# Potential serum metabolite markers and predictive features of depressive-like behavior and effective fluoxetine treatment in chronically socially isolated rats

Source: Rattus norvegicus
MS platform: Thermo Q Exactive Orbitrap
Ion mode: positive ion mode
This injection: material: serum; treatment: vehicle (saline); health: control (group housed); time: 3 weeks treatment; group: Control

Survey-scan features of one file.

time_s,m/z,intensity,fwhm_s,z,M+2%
423,179.062,9.1e5,13,1,26
423,740.520,7.8e5,13,-,-
423,225.067,5.7e5,13,-,-
423,754.569,3.4e5,20,1,-
423,782.601,2.2e5,20,1,-
423,189.046,1.5e5,20,-,-
423,83.081,1.4e5,27,-,-
423,218.036,1.3e5,23,-,-
423,165.046,9.2e4,10,-,-
423,61.041,8.3e4,33,-,-
426,796.582,1.6e5,17,1,-
426,601.517,1.5e5,17,-,-
429,275.174,1.5e6,20,-,-
429,716.520,1.3e6,13,1,-
429,74.060,1.2e6,17,-,-
429,74.096,1.2e6,30,-,-
429,852.557,9.2e5,13,1,28
429,880.588,5.6e5,20,1,21
429,575.502,5.3e5,13,1,-
429,885.545,5.1e5,17,1,-
429,718.535,4.7e5,17,1,-
429,764.519,3.7e5,20,1,-
429,603.533,3.2e5,20,1,-
429,442.352,3.1e5,17,-,-
429,174.148,2.9e5,10,-,-
429,258.169,2.5e5,13,-,-
429,835.529,2.3e5,13,1,-
429,857.514,2.2e5,17,1,-
429,625.517,2.2e5,27,1,-
429,390.335,1.6e5,40,-,-
429,414.320,1.6e5,13,-,-
429,730.571,1.6e5,13,-,-
429,826.541,1.5e5,17,-,-
429,226.089,1.4e5,10,-,-
429,248.123,1.3e5,13,-,-
429,794.565,1.2e5,23,1,-
429,863.562,1.0e5,23,-,-
429,758.602,9.3e4,13,-,-
429,597.486,8.8e4,13,-,-
429,367.339,8.2e4,33,-,-
429,738.504,7.1e4,13,-,-
429,61.041,6.3e4,20,-,-
429,866.574,4.3e4,13,-,-
433,84.081,1.3e6,56,1,-
433,416.336,3.7e5,13,-,-
433,386.289,1.8e5,10,-,-
433,168.138,1.6e5,17,-,-
433,87.091,1.5e5,13,-,-
433,146.117,1.5e5,13,-,-
433,85.028,1.5e5,10,-,-
433,577.517,1.3e5,17,-,-
433,816.476,8.9e4,23,-,-
433,784.544,7.8e4,17,-,-
433,861.543,7.6e4,20,-,-
433,828.555,7.4e4,17,-,-
436,266.138,1.3e6,10,-,-
436,318.124,4.3e5,17,-,-
436,112.050,3.7e5,13,-,-
436,202.143,2.6e5,17,-,-
436,388.305,2.4e5,13,-,-
436,203.117,1.5e5,13,-,-
436,146.060,1.2e5,27,-,-
436,228.195,9.4e4,36,-,-
436,833.513,8.8e4,20,-,-
436,145.049,8.7e4,87,-,-
436,192.068,8.6e4,13,-,-
436,883.530,8.5e4,17,1,-
436,330.226,6.2e4,33,-,-
436,100.072,4.7e4,36,-,-
439,244.154,9.3e5,17,-,-
439,280.154,9.1e5,10,-,-
439,99.080,4.6e5,13,-,-
439,218.084,1.8e5,10,-,-
439,153.102,1.6e5,20,-,-
439,299.138,1.2e5,23,-,-
439,170.081,7.1e4,30,-,-
439,222.148,7.0e4,43,-,-
443,174.123,1.1e6,20,-,-
443,479.186,1.0e6,13,1,-
443,364.138,7.0e5,17,1,-
443,267.144,5.3e5,13,-,-
443,88.076,3.5e5,70,-,-
443,83.069,2.5e5,40,-,-
443,346.258,2.0e5,10,-,-
443,396.110,1.6e5,13,-,-
443,509.803,1.4e5,37,-,-
443,261.123,1.3e5,13,-,-
443,356.133,1.2e5,20,-,-
443,328.211,1.1e5,20,-,-
443,172.133,7.6e4,46,-,-
443,206.084,6.5e4,17,-,-
443,212.149,5.2e4,17,-,-
446,166.053,1.1e6,13,-,-
446,224.095,9.3e5,13,-,-
446,316.211,4.5e5,13,-,-
446,276.179,3.6e5,23,-,-
446,83.052,2.8e5,17,-,-
446,186.148,2.6e5,13,-,-
446,360.273,1.8e5,13,-,-
446,531.816,1.8e5,23,2,-
446,174.112,1.8e5,13,-,-
446,126.022,8.1e4,13,-,-
446,89.506,8.1e4,86,-,-
446,202.089,7.2e4,27,-,-
446,213.982,6.6e4,17,-,-
446,459.266,5.9e4,33,-,-
446,154.086,5.5e4,46,-,-
446,137.987,4.9e4,20,-,-
446,147.983,4.7e4,30,-,-
446,285.334,3.9e4,36,-,-
446,325.175,3.9e4,23,-,-
449,84.057,1.5e6,40,-,-
449,812.541,9.9e5,13,1,-
449,118.122,6.2e5,26,-,-
449,233.151,5.4e5,13,-,-
449,431.096,4.1e5,16,-,-
449,85.028,3.5e5,20,-,-
449,134.117,2.4e5,16,-,-
449,83.068,1.7e5,60,-,-
449,83.080,1.7e5,20,-,-
449,617.232,1.6e5,10,-,-
449,125.071,1.3e5,53,-,-
449,60.036,1.3e5,13,-,-
449,111.020,9.4e4,80,-,-
449,110.521,8.6e4,43,-,-
449,132.055,8.5e4,163,-,-
449,302.195,8.5e4,33,-,-
449,251.184,5.7e4,36,-,-
449,137.998,4.1e4,30,-,-
453,414.978,1.3e6,13,-,-
453,335.021,1.3e6,13,1,-
453,356.242,1.1e6,13,-,-
453,476.276,7.9e5,23,1,-
453,459.249,7.5e5,20,1,-
453,255.065,3.8e5,13,-,-
453,432.004,3.5e5,13,-,-
453,99.091,2.6e5,13,-,-
453,156.065,2.3e5,30,-,-
453,162.112,2.2e5,16,-,-
453,481.280,2.2e5,13,2,-
453,441.239,1.6e5,23,-,-
453,349.051,1.6e5,13,-,-
453,258.134,1.3e5,40,-,-
453,287.236,9.6e4,23,-,-
453,582.340,4.9e4,23,-,-
453,135.091,4.6e4,17,-,-
456,258.108,1.5e6,13,-,-
456,319.164,1.4e6,13,-,-
456,102.091,1.3e6,20,1,-
456,183.112,2.5e5,13,-,-
456,332.243,2.5e5,13,-,-
456,210.112,2.3e5,16,-,-
456,184.133,1.7e5,10,-,-
456,109.022,8.1e4,50,-,-
456,138.091,7.8e4,73,-,-
456,788.541,7.7e4,13,-,-
456,98.984,6.5e4,43,-,-
456,85.039,4.1e4,26,-,-
456,356.351,3.5e4,23,-,-
459,200.128,2.2e5,16,-,-
459,190.143,1.3e5,30,-,-
459,120.065,3.6e4,23,-,-
462,204.086,1.4e6,10,-,-
462,74.096,1.1e6,23,-,-
462,222.097,8.7e5,10,-,-
462,186.076,7.2e5,10,-,-
462,128.070,6.3e5,13,-,-
462,138.055,5.5e5,10,-,-
462,144.065,5.0e5,13,-,-
462,130.159,4.9e5,66,-,-
462,435.250,4.7e5,23,1,-
462,156.102,4.5e5,13,-,-
462,311.159,3.8e5,13,-,-
462,417.239,3.3e5,20,1,-
462,128.107,2.5e5,36,-,-
462,127.086,2.4e5,33,-,-
462,114.091,2.4e5,86,-,-
462,257.932,2.1e5,13,-,-
462,259.930,1.8e5,13,-,-
462,553.829,1.6e5,26,2,-
462,168.065,1.5e5,17,-,-
462,393.239,1.5e5,17,-,-
462,152.070,1.4e5,26,-,-
462,503.794,1.3e5,23,-,-
462,114.055,1.1e5,26,-,-
462,371.144,1.1e5,13,-,-
462,216.905,1.1e5,13,-,-
462,109.521,9.6e4,106,-,-
462,208.133,9.0e4,30,-,-
462,428.276,8.9e4,13,-,-
462,150.055,8.5e4,36,-,-
462,250.164,7.7e4,26,-,-
462,126.066,7.6e4,13,-,-
462,140.010,7.5e4,53,-,-
462,122.027,6.8e4,76,-,-
462,220.100,5.8e4,23,-,-
462,168.123,5.5e4,20,-,-
462,113.071,4.5e4,23,-,-
462,338.341,3.6e4,40,-,-
466,120.081,1.4e6,33,-,-
466,123.055,8.4e5,56,1,-
466,256.117,6.6e5,13,-,-
466,73.076,5.2e5,13,-,-
466,123.085,3.9e5,50,1,-
466,90.091,2.6e5,73,-,-
466,171.149,2.3e5,73,-,-
466,195.122,1.7e5,66,-,-
466,218.903,1.0e5,13,-,-
466,226.107,6.1e4,23,-,-
466,133.062,5.4e4,77,-,-
466,112.075,5.3e4,53,-,-
469,130.122,1.5e6,13,-,-
469,181.108,9.9e5,13,-,-
469,110.020,9.2e5,99,-,-
469,130.086,4.7e5,63,-,-
469,399.357,4.2e5,13,-,-
469,102.128,4.1e5,63,-,-
469,188.128,3.2e5,13,-,-
469,525.306,2.9e5,20,2,-
469,158.117,2.7e5,17,-,-
469,141.102,2.2e5,23,-,-
469,141.113,1.9e5,53,-,-
469,284.330,1.7e5,129,-,-
469,146.060,1.1e5,40,-,-
469,119.089,1.1e5,56,-,-
469,142.086,9.2e4,23,-,-
469,110.521,9.2e4,20,-,-
469,151.096,9.0e4,66,-,-
469,461.282,8.6e4,30,-,-
469,133.032,8.2e4,50,-,-
469,170.096,5.9e4,196,-,-
469,122.060,5.7e4,73,-,-
469,604.351,5.4e4,17,-,-
469,576.342,4.9e4,30,-,-
469,186.981,4.6e4,43,-,-
472,367.149,1.6e6,13,1,-
472,283.110,1.2e6,13,-,-
472,371.326,8.6e5,13,-,-
472,304.211,8.3e5,13,-,-
472,361.272,3.2e5,17,1,-
472,263.095,2.7e5,13,-,-
472,83.080,1.3e5,57,-,-
472,111.055,9.5e4,73,-,-
472,436.036,9.5e4,13,-,-
472,256.299,9.2e4,57,-,-
472,211.107,8.9e4,17,-,-
472,223.988,8.4e4,47,-,-
472,125.107,8.2e4,50,-,-
472,64.927,7.6e4,23,-,-
472,60.056,7.4e4,50,-,-
472,278.094,7.0e4,30,-,-
476,186.058,1.0e6,17,-,-
476,144.102,9.4e5,13,-,-
476,341.304,9.2e5,20,-,-
476,219.136,8.7e5,13,-,-
476,159.065,4.4e5,13,-,-
476,143.118,4.0e5,13,-,-
476,337.273,2.9e5,20,1,-
476,159.112,2.2e5,10,-,-
476,126.055,1.9e5,30,-,-
476,339.288,1.7e5,13,-,-
476,130.533,1.3e5,56,-,-
476,76.039,6.2e4,87,-,-
476,132.531,5.9e4,50,-,-
476,83.074,4.8e4,27,-,-
479,161.136,1.6e6,13,-,-
479,526.292,1.1e6,10,-,-
479,528.308,8.3e5,13,-,-
479,313.273,7.4e5,17,1,-
479,240.231,7.0e5,13,-,-
479,162.055,6.2e5,13,-,-
479,603.292,5.9e5,13,-,-
479,267.170,5.3e5,13,-,-
479,638.328,4.8e5,13,-,-
479,530.323,4.6e5,10,-,-
479,621.301,4.2e5,13,1,-
479,547.318,4.2e5,20,2,-
479,508.339,4.2e5,20,-,-
479,196.097,2.9e5,17,-,-
479,510.355,2.1e5,17,-,-
479,129.138,2.0e5,13,-,-
479,181.014,1.8e5,40,-,-
479,505.310,1.8e5,17,-,-
479,157.133,1.3e5,13,-,-
479,196.016,1.3e5,70,-,-
479,211.144,1.3e5,13,-,-
479,570.337,1.2e5,20,-,-
479,328.320,8.0e4,27,-,-
479,79.041,6.4e4,149,-,-
479,178.122,5.8e4,43,-,-
479,199.180,5.4e4,56,-,-
479,107.060,4.3e4,27,-,-
482,468.308,1.6e6,13,-,-
482,83.058,1.2e6,53,-,-
482,618.360,5.3e5,13,-,-
482,263.142,2.5e5,17,-,-
482,100.112,2.1e5,23,-,-
482,109.076,6.8e4,13,-,-
482,205.017,6.6e4,126,-,-
482,230.247,5.5e4,50,-,-
486,146.117,1.1e6,13,-,-
486,452.276,1.0e6,13,1,-
486,573.302,7.8e5,13,-,-
486,110.060,3.3e5,13,-,-
486,171.112,3.2e5,17,-,-
486,118.065,3.0e5,57,-,-
486,85.076,2.5e5,13,-,-
486,194.117,1.9e5,53,-,-
486,144.080,1.8e5,44,-,-
486,429.372,1.4e5,53,1,-
486,83.080,1.2e5,90,-,-
486,180.102,1.2e5,17,-,-
489,84.081,1.2e6,60,-,-
489,74.096,1.2e6,20,-,-
489,466.328,1.1e6,10,-,-
489,628.381,1.0e6,17,1,-
489,174.126,5.1e5,10,-,-
489,154.990,4.8e5,37,-,-
489,569.331,3.9e5,13,2,-
489,104.070,3.9e5,20,-,-
489,155.117,3.1e5,10,-,-
489,197.000,2.9e5,73,-,-
489,276.016,2.7e5,27,-,-
489,139.988,2.6e5,33,-,-
489,180.022,2.2e5,40,-,-
489,591.344,1.7e5,17,-,-
489,181.988,1.6e5,67,-,-
489,288.180,1.5e5,20,-,-
489,124.076,1.5e5,17,-,-
489,180.989,1.2e5,33,-,-
489,162.076,1.1e5,13,-,-
489,124.100,1.0e5,43,-,-
489,141.958,9.3e4,70,-,-
489,141.983,8.3e4,53,-,-
489,157.006,7.0e4,53,-,-
489,137.987,5.6e4,27,-,-
489,158.096,5.4e4,43,-,-
492,69.045,1.1e6,14,-,-
492,792.588,9.6e5,10,-,-
492,226.011,9.1e4,33,-,-
496,766.572,1.6e6,10,-,-
496,852.608,3.5e5,17,-,-
496,224.011,2.7e5,40,-,-
496,93.069,1.3e5,17,-,-
499,768.552,1.5e6,10,-,-
499,800.614,1.4e6,10,-,-
499,796.619,1.3e6,14,-,-
499,770.566,6.3e5,10,-,-
499,83.052,2.0e5,20,-,-
503,246.123,1.1e6,10,-,-
503,184.072,4.7e5,17,-,-
503,184.065,2.4e5,20,-,-
506,166.080,1.5e6,13,-,-
506,145.084,1.4e6,20,-,-
506,207.112,1.2e6,10,-,-
506,168.090,1.2e6,20,-,-
506,546.281,1.1e6,33,1,-
506,744.587,9.6e5,13,1,-
506,84.283,9.3e5,20,-,-
506,718.572,7.6e5,10,-,-
506,718.536,4.0e5,10,-,-
506,91.949,2.3e5,37,-,-
509,720.551,1.6e6,13,-,-
509,104.111,1.5e6,13,-,-
509,748.581,8.9e5,13,-,-
509,838.556,8.3e5,13,1,-
509,139.119,8.2e5,53,-,-
509,628.882,7.7e5,30,-,-
509,104.114,6.7e5,16,-,-
509,629.384,2.7e5,13,-,-
509,524.298,2.2e5,17,-,-
509,866.585,1.9e5,27,-,-
509,124.039,1.3e5,99,-,-
513,842.587,1.2e6,16,1,18
513,204.113,1.1e6,13,-,-
513,840.572,8.9e5,13,1,-
513,85.028,8.1e5,10,-,-
513,606.368,7.0e5,23,2,-
513,790.556,6.8e5,20,-,-
513,143.118,5.5e5,30,-,-
513,796.545,4.4e5,16,1,-
513,818.587,3.9e5,20,-,-
513,110.521,1.4e5,60,-,-
513,366.335,1.0e5,36,-,-
516,132.094,1.6e6,10,-,-
516,146.060,1.4e6,10,-,-
516,858.582,1.2e6,20,1,15
516,856.567,8.9e5,13,1,-
516,144.102,8.3e5,13,-,-
516,207.056,7.1e5,39,-,-
516,828.535,5.7e5,10,-,-
516,854.552,5.2e5,16,1,-
516,165.126,5.1e5,10,-,-
516,148.133,3.5e5,13,-,-
516,882.581,2.7e5,13,-,-
516,126.055,1.7e5,23,-,-
519,874.576,4.0e5,16,1,-
519,70.065,3.5e5,16,-,-
519,209.054,2.2e5,29,-,-
519,872.560,2.2e5,20,1,-
